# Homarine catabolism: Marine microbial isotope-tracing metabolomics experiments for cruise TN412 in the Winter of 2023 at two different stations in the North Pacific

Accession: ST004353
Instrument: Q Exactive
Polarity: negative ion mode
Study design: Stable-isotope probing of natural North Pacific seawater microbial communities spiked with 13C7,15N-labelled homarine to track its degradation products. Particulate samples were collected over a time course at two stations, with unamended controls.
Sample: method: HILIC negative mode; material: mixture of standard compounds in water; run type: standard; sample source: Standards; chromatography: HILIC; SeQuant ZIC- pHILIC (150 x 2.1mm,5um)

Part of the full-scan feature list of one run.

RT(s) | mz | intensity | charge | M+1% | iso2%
331 | 82.029 | 1.5e6 | - | - | -
331 | 108.056 | 6.8e5 | - | - | -
338 | 126.904 | 1.8e7 | - | - | -
342 | 91.029 | 4.4e6 | - | - | -
342 | 132.056 | 3.3e6 | 1 | 8 | -
342 | 120.056 | 2.2e6 | 1 | 8 | -
342 | 123.055 | 1.3e6 | - | - | -
342 | 147.067 | 1.1e6 | 1 | 10 | -
342 | 157.051 | 1.0e6 | - | - | -
342 | 159.067 | 9.4e5 | - | - | -
342 | 162.067 | 6.9e5 | - | - | -
342 | 146.071 | 6.7e5 | - | - | -
342 | 144.056 | 6.1e5 | - | - | -
342 | 177.078 | 6.1e5 | - | - | -
342 | 173.083 | 5.6e5 | - | - | -
343 | 90.009 | 8.6e5 | - | - | -
345 | 106.040 | 3.2e7 | 1 | 5 | -
345 | 109.040 | 4.7e6 | - | - | -
345 | 145.051 | 2.2e6 | - | - | -
345 | 112.051 | 2.1e6 | 1 | 5 | -
345 | 105.045 | 1.9e6 | - | - | -
345 | 121.051 | 1.8e6 | 1 | 6 | -
345 | 130.040 | 1.5e6 | 1 | 8 | 6
345 | 133.051 | 1.5e6 | 1 | 7 | -
345 | 118.040 | 1.3e6 | - | - | -
345 | 138.066 | 8.3e5 | - | - | -
345 | 76.987 | 7.7e5 | - | - | -
345 | 172.062 | 5.9e5 | - | - | -
346 | 163.062 | 1.3e6 | - | - | -
346 | 186.078 | 9.3e5 | - | - | -
346 | 96.056 | 7.8e5 | - | - | -
346 | 175.062 | 6.6e5 | - | - | -
347 | 73.028 | 4.4e6 | 1 | 3 | -
350 | 61.987 | 3.1e6 | - | - | -
353 | 130.040 | 1.6e6 | - | - | -
354 | 94.979 | 2.1e6 | - | - | -
356 | 82.040 | 3.3e6 | 1 | 4 | 9
356 | 81.045 | 1.7e6 | 1 | 6 | 7
356 | 82.029 | 1.5e6 | - | - | -
356 | 66.009 | 1.1e6 | - | - | -
356 | 111.055 | 1.1e6 | - | - | -
356 | 97.040 | 6.2e5 | - | - | -
356 | 134.071 | 5.9e5 | - | - | -
358 | 120.056 | 2.2e6 | - | - | -
358 | 123.055 | 1.3e6 | - | - | -
360 | 61.987 | 2.4e6 | - | - | -
360 | 81.045 | 1.3e6 | - | - | -
361 | 68.013 | 1.3e6 | 1 | 5 | -
367 | 61.987 | 2.2e6 | - | - | -
367 | 118.040 | 1.0e6 | - | - | -
371 | 61.987 | 2.4e6 | - | - | -
372 | 81.045 | 8.6e5 | - | - | -
373 | 118.040 | 1.1e6 | - | - | -
376 | 81.045 | 1.1e6 | - | - | -
383 | 132.056 | 2.9e6 | - | - | -
383 | 105.045 | 1.6e6 | - | - | -
383 | 124.051 | 8.4e5 | - | - | -
384 | 81.045 | 1.3e6 | - | - | -
384 | 111.055 | 9.0e5 | - | - | -
388 | 81.045 | 1.1e6 | - | - | -
394 | 81.045 | 1.2e6 | - | - | -
397 | 81.045 | 1.1e6 | - | - | -
399 | 61.987 | 2.5e6 | - | - | -
403 | 130.040 | 1.3e6 | - | - | -
403 | 82.029 | 1.3e6 | - | - | -
403 | 81.045 | 1.1e6 | - | - | -
415 | 166.054 | 1.8e6 | - | - | -
418 | 90.009 | 6.3e5 | - | - | -
419 | 82.040 | 1.9e6 | - | - | -
423 | 61.987 | 2.7e6 | - | - | -
426 | 82.040 | 1.9e6 | - | - | -
429 | 76.987 | 8.0e5 | - | - | -
430 | 94.979 | 2.0e6 | - | - | -
432 | 73.028 | 1.0e6 | - | - | -
433 | 61.995 | 5.9e6 | - | - | -
433 | 61.987 | 3.0e6 | - | - | -
433 | 105.045 | 1.4e6 | - | - | -
435 | 80.964 | 7.8e5 | - | - | -
437 | 120.056 | 1.9e6 | - | - | -
438 | 82.040 | 1.7e6 | - | - | -
442 | 105.045 | 1.7e6 | - | - | -
443 | 82.040 | 2.1e6 | - | - | -
443 | 81.045 | 1.3e6 | - | - | -
445 | 73.028 | 1.3e6 | - | - | -
445 | 83.013 | 9.3e5 | - | - | -
446 | 61.996 | 5.6e5 | - | - | -
448 | 61.987 | 2.7e6 | - | - | -
449 | 62.996 | 4.5e6 | - | - | -
450 | 132.056 | 3.5e6 | - | - | -
450 | 82.029 | 1.6e6 | - | - | -
450 | 123.055 | 1.4e6 | - | - | -
451 | 100.039 | 8.9e5 | - | - | -
453 | 182.049 | 1.5e6 | 1 | 10 | -
453 | 95.951 | 8.2e5 | - | - | -
453 | 122.975 | 7.8e5 | - | - | -
455 | 61.987 | 2.8e6 | - | - | -
462 | 61.987 | 2.6e6 | - | - | -
462 | 105.045 | 1.7e6 | - | - | -
462 | 148.051 | 1.5e6 | - | - | -
462 | 107.043 | 1.5e6 | - | - | -
462 | 136.051 | 1.4e6 | 1 | 9 | -
462 | 81.045 | 1.2e6 | - | - | -
462 | 66.009 | 1.1e6 | - | - | -
462 | 65.997 | 1.1e6 | - | - | -
462 | 124.051 | 9.1e5 | - | - | -
462 | 76.987 | 7.0e5 | - | - | -
462 | 93.008 | 6.7e5 | - | - | -
462 | 149.046 | 5.8e5 | - | - | -
462 | 198.078 | 5.7e5 | - | - | -
462 | 108.019 | 5.7e5 | - | - | -
462 | 96.056 | 5.7e5 | - | - | -
463 | 109.040 | 4.0e6 | - | - | -
463 | 68.013 | 1.7e6 | - | - | -
463 | 82.029 | 1.3e6 | - | - | -
463 | 133.051 | 1.3e6 | 1 | 7 | -
463 | 123.055 | 1.2e6 | 1 | 9 | -
463 | 171.067 | 1.1e6 | - | - | -
463 | 118.040 | 1.1e6 | - | - | -
463 | 150.066 | 1.1e6 | - | - | -
463 | 117.018 | 8.4e5 | - | - | -
464 | 132.056 | 3.0e6 | - | - | -
464 | 90.009 | 6.7e5 | - | - | -
465 | 130.040 | 1.4e6 | 1 | 10 | 7
467 | 61.987 | 2.7e6 | - | - | -
472 | 132.056 | 2.7e6 | - | - | -
474 | 82.029 | 1.1e6 | - | - | -
474 | 81.045 | 1.0e6 | - | - | -
485 | 130.086 | 1.1e6 | 1 | 7 | -
486 | 82.040 | 1.4e6 | 1 | 6 | -
490 | 120.056 | 1.5e6 | - | - | -
498 | 172.007 | 5.5e6 | 1 | 6 | 5
500 | 155.009 | 6.5e6 | - | - | -
502 | 103.039 | 3.9e7 | 1 | 4 | 4
502 | 111.019 | 4.8e6 | - | - | -
502 | 85.028 | 2.0e6 | 1 | 6 | -
504 | 66.009 | 1.3e6 | - | - | -
504 | 81.045 | 1.1e6 | 1 | 4 | 9
504 | 74.993 | 8.2e5 | - | - | -
504 | 135.030 | 6.6e5 | - | - | -
506 | 267.074 | 2.2e6 | - | - | -
509 | 82.029 | 1.3e6 | 1 | 5 | -
509 | 111.055 | 7.9e5 | - | - | -
517 | 107.043 | 1.0e6 | - | - | -
517 | 123.055 | 1.0e6 | - | - | -
518 | 61.987 | 3.4e6 | - | - | -
518 | 121.051 | 2.6e6 | 1 | 5 | -
518 | 146.072 | 1.6e6 | - | - | -
518 | 74.993 | 1.3e6 | - | - | -
518 | 190.062 | 1.0e6 | - | - | -
520 | 146.045 | 1.6e6 | 1 | 6 | -
523 | 82.040 | 2.2e6 | - | - | -
523 | 66.009 | 1.4e6 | - | - | -
523 | 146.071 | 1.2e6 | - | - | -
523 | 105.045 | 1.2e6 | - | - | -
523 | 190.062 | 7.8e5 | - | - | -
523 | 90.009 | 6.6e5 | - | - | -
526 | 120.056 | 8.0e5 | - | - | -
531 | 105.045 | 7.3e5 | - | - | -
534 | 61.987 | 2.3e6 | - | - | -
534 | 74.993 | 9.5e5 | - | - | -
544 | 120.056 | 6.0e5 | - | - | -
547 | 109.040 | 1.8e6 | - | - | -
547 | 82.040 | 8.8e5 | - | - | -
548 | 93.045 | 3.6e6 | 1 | 6 | -
553 | 61.987 | 2.1e6 | - | - | -
553 | 116.071 | 6.3e5 | 1 | 7 | -
555 | 146.081 | 5.8e5 | 1 | 7 | -
556 | 103.039 | 7.6e5 | - | - | -
561 | 80.916 | 3.9e6 | - | - | -
561 | 82.040 | 6.2e5 | - | - | -
561 | 128.071 | 5.7e5 | 1 | 9 | -
562 | 78.918 | 3.3e6 | - | - | -
564 | 106.040 | 8.2e6 | 1 | 5 | 1
564 | 91.029 | 1.4e6 | - | - | -
564 | 132.056 | 1.3e6 | - | - | -
564 | 65.013 | 9.6e5 | - | - | -
564 | 120.056 | 7.0e5 | 1 | 5 | -
564 | 105.045 | 6.7e5 | - | - | -
564 | 68.013 | 5.6e5 | - | - | -
567 | 61.987 | 2.2e6 | - | - | -
567 | 121.051 | 9.8e5 | - | - | -
578 | 94.979 | 2.7e6 | - | - | -
579 | 233.103 | 5.6e5 | 1 | 12 | -
584 | 114.055 | 6.2e5 | 1 | 5 | -
584 | 91.029 | 6.1e5 | - | - | -
585 | 61.987 | 2.0e6 | - | - | -
585 | 90.970 | 5.7e5 | - | - | -
596 | 106.040 | 9.9e6 | 1 | 5 | -
596 | 109.040 | 1.9e6 | - | - | -
596 | 132.056 | 1.7e6 | - | - | -
596 | 91.029 | 1.7e6 | - | - | -
596 | 105.045 | 9.8e5 | - | - | -
596 | 145.051 | 9.2e5 | 1 | 9 | 6
596 | 65.013 | 8.6e5 | - | - | -
596 | 120.056 | 8.4e5 | 1 | 6 | -
596 | 121.051 | 7.4e5 | - | - | -
596 | 130.040 | 6.9e5 | 1 | 8 | 7
596 | 171.067 | 6.4e5 | - | - | -
596 | 118.040 | 6.3e5 | - | - | -
596 | 136.051 | 5.8e5 | 1 | 5 | -
596 | 148.051 | 5.8e5 | 1 | 7 | -
596 | 68.013 | 5.7e5 | - | - | -
597 | 187.108 | 2.2e6 | 1 | 8 | -
597 | 180.066 | 8.8e5 | 1 | 9 | -
599 | 61.987 | 1.7e6 | - | - | -
603 | 90.970 | 5.9e5 | - | - | -
608 | 90.970 | 6.2e5 | - | - | -
613 | 61.987 | 3.4e6 | - | - | -
613 | 121.051 | 6.9e5 | - | - | -
614 | 90.970 | 7.3e5 | - | - | -
625 | 91.029 | 1.4e6 | - | - | -
625 | 121.051 | 6.9e5 | 1 | 7 | -
626 | 132.056 | 1.2e6 | 1 | 9 | -
626 | 120.056 | 6.4e5 | 1 | 9 | 7
626 | 105.045 | 6.4e5 | - | - | -
627 | 164.038 | 7.9e5 | 1 | 8 | -
627 | 145.051 | 7.8e5 | 1 | 9 | 4
627 | 90.970 | 7.7e5 | - | - | -
627 | 82.029 | 6.8e5 | - | - | -
627 | 136.051 | 6.0e5 | - | - | -
629 | 219.087 | 1.6e6 | 1 | 11 | -
632 | 91.029 | 1.3e6 | - | - | -
633 | 106.040 | 8.1e6 | 1 | 5 | -
633 | 109.040 | 1.9e6 | 1 | 6 | -
633 | 65.013 | 9.6e5 | - | - | -
633 | 68.013 | 7.4e5 | - | - | -
635 | 90.970 | 8.1e5 | - | - | -
637 | 91.029 | 1.1e6 | 1 | 7 | -
638 | 383.115 | 1.0e6 | 1 | 15 | 4
638 | 68.013 | 7.5e5 | - | - | -
641 | 61.987 | 2.5e6 | - | - | -
655 | 106.040 | 2.3e6 | - | - | -
655 | 160.061 | 1.5e6 | 1 | 7 | -
655 | 109.040 | 6.3e5 | - | - | -
659 | 103.039 | 7.5e6 | 1 | 4 | -
659 | 203.056 | 7.4e5 | 1 | 11 | -
659 | 85.028 | 7.0e5 | - | - | -
660 | 117.018 | 2.1e6 | 1 | 5 | -
662 | 61.987 | 2.0e6 | - | - | -
670 | 106.040 | 3.0e6 | 1 | 5 | -
677 | 61.987 | 2.1e6 | - | - | -
682 | 61.987 | 4.5e6 | - | - | -
682 | 106.040 | 1.7e6 | - | - | -
685 | 132.983 | 5.5e5 | - | - | -
686 | 61.987 | 2.0e6 | - | - | -
692 | 61.987 | 1.4e6 | - | - | -
693 | 130.050 | 5.5e5 | 1 | 6 | -
696 | 118.050 | 6.7e5 | 1 | 5 | -
696 | 288.120 | 1.3e6 | 1 | 14 | -
698 | 106.040 | 1.8e6 | 1 | 7 | -
701 | 106.040 | 1.4e6 | - | - | -
702 | 61.987 | 1.2e6 | - | - | -
707 | 187.061 | 6.0e5 | - | - | -
708 | 132.983 | 5.8e5 | - | - | -
716 | 61.987 | 1.5e6 | - | - | -
716 | 173.045 | 1.1e6 | 1 | 8 | -
721 | 106.040 | 9.1e5 | - | - | -
732 | 341.109 | 1.3e6 | 1 | 16 | -
739 | 61.987 | 5.1e6 | - | - | -
739 | 106.040 | 1.3e6 | - | - | -
740 | 166.028 | 2.6e6 | 1 | 4 | 4
754 | 132.983 | 6.9e5 | - | - | -
757 | 146.045 | 6.9e5 | 1 | 8 | -
762 | 106.040 | 6.9e5 | - | - | -
770 | 134.046 | 5.6e5 | - | - | -
774 | 61.987 | 1.0e6 | - | - | -
774 | 132.029 | 5.5e5 | 1 | 7 | -
795 | 61.987 | 9.6e5 | - | - | -
797 | 99.008 | 1.3e6 | - | - | -
797 | 80.964 | 5.6e5 | - | - | -
797 | 117.018 | 5.8e7 | 1 | 4 | 1
797 | 73.028 | 6.2e6 | 1 | 3 | -
798 | 61.987 | 9.7e5 | - | - | -
800 | 132.983 | 7.7e5 | - | - | -
810 | 145.013 | 1.5e6 | 1 | 7 | -
823 | 132.983 | 7.1e5 | - | - | -
825 | 61.987 | 8.9e5 | - | - | -
831 | 61.987 | 8.0e5 | - | - | -
835 | 115.003 | 7.4e5 | 1 | 4 | -
835 | 305.088 | 7.0e5 | 1 | 15 | -
841 | 133.013 | 3.0e6 | 1 | 5 | 1
854 | 132.983 | 7.9e5 | - | - | -
855 | 106.040 | 5.4e5 | 1 | 6 | -
871 | 132.983 | 7.8e5 | - | - | -
872 | 61.987 | 8.4e5 | - | - | -
885 | 61.987 | 7.2e5 | - | - | -
892 | 61.987 | 7.4e5 | - | - | -
896 | 61.987 | 8.2e5 | - | - | -
896 | 132.983 | 7.4e5 | - | - | -
917 | 96.959 | 4.7e6 | - | - | -
918 | 61.987 | 7.6e5 | - | - | -
921 | 94.979 | 8.1e5 | - | - | -
923 | 106.040 | 6.1e5 | - | - | -
928 | 61.987 | 7.3e5 | - | - | -
937 | 94.979 | 7.4e5 | - | - | -
939 | 132.983 | 7.7e5 | - | - | -
941 | 94.979 | 7.5e5 | - | - | -
942 | 173.008 | 3.9e6 | 1 | 7 | 1
942 | 129.018 | 1.4e6 | 1 | 7 | -
943 | 85.028 | 6.9e5 | - | - | -
945 | 61.987 | 1.1e6 | - | - | -
951 | 132.983 | 7.4e5 | - | - | -
953 | 61.987 | 7.2e5 | - | - | -
963 | 94.979 | 7.2e5 | - | - | -
963 | 132.983 | 7.0e5 | - | - | -
967 | 61.987 | 7.2e5 | - | - | -
972 | 94.979 | 7.3e5 | - | - | -
977 | 61.987 | 6.6e5 | - | - | -
978 | 132.983 | 7.7e5 | - | - | -
990 | 132.983 | 7.0e5 | - | - | -
991 | 94.979 | 6.3e5 | - | - | -
995 | 94.979 | 6.5e5 | - | - | -
1001 | 132.983 | 7.0e5 | - | - | -
1001 | 61.987 | 6.6e5 | - | - | -
1004 | 94.979 | 6.6e5 | - | - | -
1005 | 132.983 | 6.8e5 | - | - | -
1008 | 61.987 | 7.1e5 | - | - | -
1017 | 94.979 | 6.6e5 | - | - | -
1031 | 61.987 | 7.0e5 | - | - | -
1035 | 132.983 | 7.5e5 | - | - | -
1039 | 116.927 | 1.5e6 | - | - | -
1047 | 94.979 | 6.3e5 | - | - | -
1048 | 106.040 | 5.7e5 | - | - | -
1055 | 132.983 | 7.6e5 | - | - | -
1055 | 94.979 | 6.7e5 | - | - | -
1068 | 132.983 | 7.2e5 | - | - | -
1078 | 132.983 | 7.2e5 | - | - | -
1080 | 61.987 | 6.4e5 | - | - | -
1082 | 106.040 | 1.7e6 | - | - | -
1086 | 109.040 | 6.9e5 | - | - | -
1088 | 132.983 | 7.9e5 | - | - | -
1089 | 61.987 | 6.5e5 | - | - | -
1094 | 132.983 | 7.6e5 | - | - | -
1095 | 109.040 | 5.7e5 | - | - | -
1099 | 106.040 | 2.2e6 | 1 | 6 | -
1103 | 132.983 | 7.8e5 | - | - | -
1103 | 94.979 | 6.4e5 | - | - | -
1116 | 61.987 | 6.0e5 | - | - | -
1125 | 106.040 | 1.5e6 | - | - | -
1131 | 116.927 | 6.1e5 | - | - | -
1139 | 132.983 | 7.2e5 | - | - | -
1145 | 61.987 | 5.7e5 | - | - | -
1146 | 118.941 | 6.3e5 | - | - | -
1147 | 238.892 | 1.4e6 | - | - | -
1152 | 132.983 | 7.4e5 | - | - | -
1155 | 61.987 | 5.4e5 | - | - | -
1162 | 132.056 | 5.6e5 | - | - | -
1163 | 106.040 | 3.9e6 | 1 | 5 | -
1163 | 109.040 | 1.2e6 | 1 | 7 | -
1163 | 91.029 | 8.2e5 | - | - | -
1163 | 68.013 | 6.7e5 | - | - | -
1163 | 65.013 | 6.4e5 | - | - | -
1165 | 116.927 | 6.0e5 | - | - | -
1172 | 61.987 | 6.4e5 | - | - | -
1177 | 91.029 | 1.1e6 | - | - | -
1177 | 68.013 | 8.1e5 | - | - | -
1177 | 65.013 | 7.3e5 | - | - | -
1177 | 145.051 | 6.4e5 | - | - | -
1180 | 61.987 | 6.6e5 | - | - | -
1187 | 61.987 | 6.1e5 | - | - | -
1194 | 68.013 | 1.4e6 | - | - | -
1194 | 82.029 | 7.8e5 | - | - | -
1194 | 81.045 | 7.0e5 | - | - | -
1196 | 132.983 | 7.5e5 | - | - | -
1199 | 90.009 | 7.8e5 | - | - | -
1199 | 66.009 | 7.5e5 | - | - | -
1208 | 82.029 | 1.0e6 | - | - | -
1208 | 82.040 | 6.2e5 | - | - | -
1211 | 130.040 | 6.8e5 | - | - | -
1216 | 76.987 | 8.9e5 | - | - | -
1217 | 145.051 | 1.2e6 | 1 | 8 | -
1217 | 120.056 | 8.9e5 | - | - | -
1217 | 130.040 | 7.2e5 | - | - | -
1221 | 105.045 | 1.0e6 | - | - | -
1222 | 106.040 | 1.1e7 | 1 | 5 | 2
1222 | 65.013 | 2.1e6 | 1 | 4 | -
1222 | 132.056 | 1.8e6 | - | - | -
1222 | 136.051 | 1.3e6 | 1 | 6 | -
1222 | 148.051 | 1.2e6 | - | - | -
1222 | 120.056 | 9.8e5 | - | - | -
1222 | 163.062 | 9.4e5 | - | - | -
1222 | 90.009 | 8.8e5 | - | - | -
1222 | 121.051 | 8.6e5 | - | - | -
1222 | 118.040 | 7.2e5 | - | - | -
1222 | 133.051 | 7.1e5 | 1 | 8 | -
1222 | 150.066 | 6.7e5 | - | - | -
1222 | 93.008 | 6.7e5 | - | - | -
1222 | 124.051 | 6.7e5 | 1 | 7 | -
1222 | 123.055 | 6.6e5 | - | - | -
1222 | 157.051 | 5.6e5 | 1 | 11 | -
1225 | 109.040 | 4.0e6 | 1 | 5 | -
1225 | 91.029 | 2.4e6 | - | - | -
1225 | 68.013 | 2.2e6 | - | - | -
1225 | 82.029 | 1.2e6 | - | - | -
1225 | 66.009 | 1.1e6 | - | - | -
1225 | 81.045 | 8.9e5 | - | - | -
1225 | 65.997 | 8.3e5 | - | - | -
1225 | 82.040 | 7.8e5 | - | - | -
1225 | 108.019 | 6.0e5 | - | - | -
1227 | 76.987 | 6.8e5 | - | - | -
